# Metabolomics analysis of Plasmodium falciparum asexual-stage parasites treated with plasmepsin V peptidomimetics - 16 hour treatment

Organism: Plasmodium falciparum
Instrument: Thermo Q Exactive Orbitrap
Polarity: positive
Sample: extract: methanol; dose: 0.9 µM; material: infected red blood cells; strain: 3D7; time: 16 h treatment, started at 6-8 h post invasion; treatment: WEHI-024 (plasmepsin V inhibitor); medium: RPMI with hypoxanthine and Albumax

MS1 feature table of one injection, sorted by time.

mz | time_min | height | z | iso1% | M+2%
1000.275 | 1.60 | 3.5e4 | - | - | -
340.191 | 1.62 | 4.2e4 | 2 | 28 | -
340.326 | 1.63 | 5.0e4 | - | - | -
128.936 | 1.63 | 4.8e4 | - | - | -
227.212 | 1.63 | 3.9e4 | - | - | -
453.222 | 1.63 | 3.9e4 | - | - | -
801.310 | 1.67 | 5.3e4 | - | - | -
185.042 | 1.67 | 4.3e4 | - | - | -
927.781 | 1.67 | 3.5e4 | - | - | -
948.766 | 1.68 | 5.1e4 | - | - | -
790.320 | 1.68 | 4.4e4 | - | - | -
227.152 | 1.68 | 4.2e4 | - | - | -
706.339 | 1.70 | 3.9e4 | - | - | -
1011.265 | 1.70 | 3.6e4 | - | - | -
340.203 | 1.72 | 5.4e4 | - | - | -
327.008 | 1.72 | 4.5e4 | - | - | -
128.970 | 1.73 | 4.0e4 | - | - | -
1179.722 | 1.75 | 4.0e4 | - | - | -
413.288 | 1.78 | 6.0e4 | - | - | -
1116.730 | 1.80 | 4.4e4 | - | - | -
633.849 | 1.81 | 4.0e4 | - | - | -
917.765 | 1.83 | 3.3e4 | - | - | -
1032.748 | 1.84 | 4.2e4 | - | - | -
665.820 | 1.84 | 3.6e4 | - | - | -
1083.756 | 1.86 | 4.6e4 | - | - | -
528.855 | 1.89 | 3.8e4 | - | - | -
633.346 | 1.91 | 3.9e4 | - | - | -
1116.070 | 1.91 | 3.3e4 | - | - | -
698.790 | 1.92 | 4.9e4 | - | - | -
244.263 | 1.92 | 3.3e4 | - | - | -
537.874 | 1.96 | 8.8e4 | - | - | -
1242.701 | 1.96 | 4.9e4 | - | - | -
199.169 | 1.96 | 4.6e4 | - | - | -
770.308 | 1.96 | 3.6e4 | - | - | -
760.790 | 1.97 | 4.6e4 | - | - | -
340.315 | 1.97 | 4.4e4 | - | - | -
130.966 | 1.99 | 7.3e4 | - | - | -
517.865 | 1.99 | 5.2e4 | - | - | -
495.882 | 1.99 | 5.0e4 | - | - | -
581.837 | 1.99 | 4.4e4 | - | - | -
